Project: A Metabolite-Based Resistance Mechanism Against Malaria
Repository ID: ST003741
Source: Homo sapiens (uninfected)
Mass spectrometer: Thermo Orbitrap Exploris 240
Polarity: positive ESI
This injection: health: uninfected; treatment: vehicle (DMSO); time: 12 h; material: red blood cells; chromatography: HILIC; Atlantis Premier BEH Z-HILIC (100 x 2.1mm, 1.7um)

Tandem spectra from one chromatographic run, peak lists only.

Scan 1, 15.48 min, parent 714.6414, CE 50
m/z 1209.7958 / 729; 3640.9080 / 999

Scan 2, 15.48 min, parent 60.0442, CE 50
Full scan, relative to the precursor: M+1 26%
m/z 42.0337 / 23; 43.0178 / 374; 60.0443 / 999

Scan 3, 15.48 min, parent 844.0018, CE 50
m/z 574.6697 / 913; 654.3515 / 999; 827.4301 / 971

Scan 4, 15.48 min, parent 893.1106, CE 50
m/z 570.5755 / 840; 654.3588 / 999

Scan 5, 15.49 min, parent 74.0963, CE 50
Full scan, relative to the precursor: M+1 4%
m/z 46.0651 / 103; 74.0964 / 999

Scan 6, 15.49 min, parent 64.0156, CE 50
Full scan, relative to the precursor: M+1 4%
m/z 40.0845 / 977; 54.7387 / 999; 58.2805 / 909; 59.3346 / 839

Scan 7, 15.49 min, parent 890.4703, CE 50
m/z 524.2491 / 691; 654.3592 / 999; 730.9081 / 570; 866.5220 / 667

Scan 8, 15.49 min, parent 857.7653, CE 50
m/z 761.9293 / 999

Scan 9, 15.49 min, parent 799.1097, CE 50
m/z 647.2734 / 914; 654.3601 / 999

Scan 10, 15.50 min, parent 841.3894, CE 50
m/z 654.3577 / 999; 722.9548 / 353; 767.4473 / 873; 772.4205 / 504; 819.9642 / 411

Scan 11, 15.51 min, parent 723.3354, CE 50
m/z 400.6339 / 954; 417.8399 / 999

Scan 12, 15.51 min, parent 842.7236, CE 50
m/z 537.1292 / 999; 705.6309 / 842

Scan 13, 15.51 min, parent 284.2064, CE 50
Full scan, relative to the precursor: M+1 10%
m/z 64.9057 / 999; 90.0774 / 923; 160.1504 / 989; 181.1393 / 977

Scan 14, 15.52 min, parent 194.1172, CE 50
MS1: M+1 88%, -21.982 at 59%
m/z 58.0651 / 262; 107.0497 / 269; 135.0443 / 999; 194.1172 / 642

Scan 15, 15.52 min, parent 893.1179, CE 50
m/z 474.1496 / 653; 654.3611 / 999

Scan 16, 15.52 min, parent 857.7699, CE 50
m/z 451.6340 / 808; 501.9976 / 891; 524.4359 / 857; 601.7093 / 945; 662.3478 / 999

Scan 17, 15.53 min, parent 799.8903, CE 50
m/z 767.4359 / 988; 786.9671 / 999

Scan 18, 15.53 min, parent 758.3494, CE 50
m/z 83.0609 / 318; 84.0637 / 295; 84.0809 / 378; 86.0965 / 335; 104.0524 / 323; 110.0716 / 999; 120.0807 / 359; 185.9786 / 380; 190.2332 / 303; 302.8231 / 287; 318.0766 / 315; 677.2053 / 305

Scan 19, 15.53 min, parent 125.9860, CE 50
m/z 57.4845 / 528; 61.2463 / 555; 62.0960 / 568; 64.2041 / 645; 68.2983 / 574; 88.1300 / 572; 108.0445 / 999

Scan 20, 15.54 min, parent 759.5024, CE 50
m/z 402.0525 / 789; 408.5606 / 912; 451.0966 / 775; 473.8152 / 823; 481.8198 / 881; 493.9059 / 811; 506.8947 / 748; 555.1577 / 756; 571.4462 / 999; 605.7220 / 995; 608.7470 / 845; 717.4286 / 937; 718.3798 / 844; 735.6791 / 859

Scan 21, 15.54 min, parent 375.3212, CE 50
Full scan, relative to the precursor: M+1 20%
m/z 79.1290 / 838; 85.7304 / 859; 94.6575 / 999; 95.2270 / 918; 106.3146 / 833; 139.6786 / 822; 176.1167 / 759; 186.4326 / 759; 196.2940 / 851; 223.5159 / 815; 268.6433 / 847

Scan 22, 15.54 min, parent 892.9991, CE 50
m/z 446.4845 / 749; 654.3701 / 901; 767.4350 / 999

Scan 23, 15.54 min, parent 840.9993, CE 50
m/z 654.3580 / 999; 693.8998 / 905; 696.7450 / 747; 768.4376 / 727

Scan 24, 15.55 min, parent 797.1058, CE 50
m/z 557.2709 / 535; 569.3196 / 503; 601.1645 / 588; 623.2830 / 525; 654.3613 / 999

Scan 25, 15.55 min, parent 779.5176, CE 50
m/z 640.8478 / 999; 663.2945 / 782

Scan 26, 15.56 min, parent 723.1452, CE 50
m/z 645.8250 / 999

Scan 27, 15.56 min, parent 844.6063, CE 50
m/z 541.5584 / 999

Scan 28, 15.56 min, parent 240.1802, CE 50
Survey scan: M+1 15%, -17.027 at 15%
m/z 128.4579 / 727; 132.5824 / 619; 228.4115 / 999

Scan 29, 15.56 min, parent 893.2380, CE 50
m/z 931.0913 / 865; 980.0121 / 972; 1054.6010 / 999; 3706.2324 / 909; 5864.1377 / 986

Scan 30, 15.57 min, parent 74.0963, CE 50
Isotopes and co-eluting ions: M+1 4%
m/z 46.0651 / 107; 74.0964 / 999

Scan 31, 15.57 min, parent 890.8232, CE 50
m/z 407.9828 / 366; 466.2820 / 489; 553.3067 / 639; 654.3628 / 909; 655.3596 / 520; 693.8780 / 427; 749.4479 / 525; 764.4409 / 378; 767.4388 / 999; 773.9351 / 414; 794.4237 / 378

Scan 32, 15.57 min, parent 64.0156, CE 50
m/z 43.2442 / 970; 58.2319 / 999; 60.9339 / 971

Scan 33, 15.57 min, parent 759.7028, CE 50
m/z 477.2837 / 934; 740.1652 / 999

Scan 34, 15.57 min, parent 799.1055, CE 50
m/z 448.8748 / 457; 488.8586 / 583; 514.8873 / 479; 543.0037 / 464; 546.4630 / 525; 565.5238 / 521; 680.6602 / 615; 734.0368 / 528; 749.4395 / 489; 766.2524 / 462; 767.4558 / 999; 769.4734 / 638; 777.0243 / 515; 782.3966 / 581

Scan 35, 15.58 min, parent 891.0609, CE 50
m/z 412.2243 / 467; 469.7388 / 419; 545.2994 / 428; 553.3116 / 563; 590.9797 / 398; 654.3596 / 503; 707.4164 / 375; 767.4454 / 999

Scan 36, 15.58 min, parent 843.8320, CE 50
m/z 654.3649 / 648; 767.4401 / 999

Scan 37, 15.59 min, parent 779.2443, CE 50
m/z 661.4137 / 999

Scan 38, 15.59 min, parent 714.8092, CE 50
m/z 1476.9917 / 999; 1756.4172 / 849

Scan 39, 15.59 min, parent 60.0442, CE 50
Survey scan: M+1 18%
m/z 42.0337 / 21; 43.0178 / 375; 60.0443 / 999

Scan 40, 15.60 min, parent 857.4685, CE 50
m/z 467.8300 / 974; 561.0881 / 911; 854.0125 / 999

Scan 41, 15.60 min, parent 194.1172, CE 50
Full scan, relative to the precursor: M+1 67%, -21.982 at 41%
m/z 58.0651 / 262; 104.0045 / 100; 107.0494 / 278; 135.0439 / 999; 194.1171 / 527

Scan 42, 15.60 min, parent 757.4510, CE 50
m/z 402.9836 / 813; 451.5860 / 962; 551.8120 / 903; 565.4426 / 999; 576.8433 / 900; 587.8694 / 960; 606.0256 / 817; 646.1310 / 972; 648.3561 / 861; 652.2358 / 858; 652.8775 / 818; 658.2185 / 834; 693.0291 / 890; 695.6360 / 973

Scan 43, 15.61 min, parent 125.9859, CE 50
m/z 43.9533 / 235; 84.9599 / 454; 108.0445 / 999

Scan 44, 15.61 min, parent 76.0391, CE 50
m/z 60.2052 / 393; 76.0391 / 999

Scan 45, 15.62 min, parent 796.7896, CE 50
m/z 445.5677 / 559; 544.3123 / 539; 767.4296 / 658; 794.7988 / 999

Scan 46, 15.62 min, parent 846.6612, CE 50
m/z 442.4142 / 999; 735.6711 / 982

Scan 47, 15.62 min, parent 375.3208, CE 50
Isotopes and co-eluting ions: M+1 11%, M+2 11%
m/z 52.3098 / 608; 54.6837 / 679; 57.8420 / 564; 59.8072 / 739; 78.3857 / 680; 90.8516 / 656; 131.3014 / 701; 145.5040 / 641; 228.4275 / 999; 326.2905 / 704

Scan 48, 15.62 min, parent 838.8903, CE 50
m/z 110.0715 / 999; 120.0808 / 546; 129.1023 / 428; 264.1291 / 356; 295.7827 / 382; 677.9549 / 447; 745.8912 / 415

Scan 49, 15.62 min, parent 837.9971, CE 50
m/z 110.0721 / 909; 236.9787 / 999; 242.1056 / 886; 263.0962 / 859

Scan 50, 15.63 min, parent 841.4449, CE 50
m/z 466.2818 / 330; 467.1863 / 319; 553.3098 / 376; 591.3493 / 337; 594.9876 / 289; 654.3609 / 999; 718.3787 / 347; 749.4520 / 378; 767.4378 / 691; 772.4241 / 405; 841.4519 / 418

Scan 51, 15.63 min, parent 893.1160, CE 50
m/z 767.4450 / 999; 772.4153 / 543

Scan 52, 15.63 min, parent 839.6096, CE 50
m/z 94.1197 / 537; 110.0719 / 999; 184.1310 / 435; 645.4086 / 511

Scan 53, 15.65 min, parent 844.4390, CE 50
m/z 461.9471 / 847; 654.3583 / 999; 841.1693 / 994

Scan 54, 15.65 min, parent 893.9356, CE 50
m/z 429.3810 / 999

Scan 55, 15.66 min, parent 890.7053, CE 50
m/z 524.2494 / 368; 553.3071 / 636; 654.3563 / 792; 682.3587 / 358; 767.4445 / 999; 808.4255 / 430; 886.3358 / 469

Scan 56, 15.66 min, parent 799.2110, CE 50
m/z 412.2100 / 945; 654.3464 / 999

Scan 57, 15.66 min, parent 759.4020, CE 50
m/z 772.9096 / 868; 2660.4846 / 999

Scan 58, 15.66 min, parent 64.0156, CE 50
m/z 50.7780 / 999; 58.8379 / 929

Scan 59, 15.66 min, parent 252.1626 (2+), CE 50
m/z 61.5296 / 197; 66.8636 / 219; 83.4729 / 186; 84.0806 / 999; 87.6129 / 198; 95.7410 / 171; 100.0757 / 263; 117.1026 / 516; 214.9039 / 176; 228.4228 / 228; 284.1436 / 209; 339.9517 / 199; 375.2211 / 262

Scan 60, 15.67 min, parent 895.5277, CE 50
m/z 560.4514 / 905; 735.1306 / 991; 863.7827 / 999
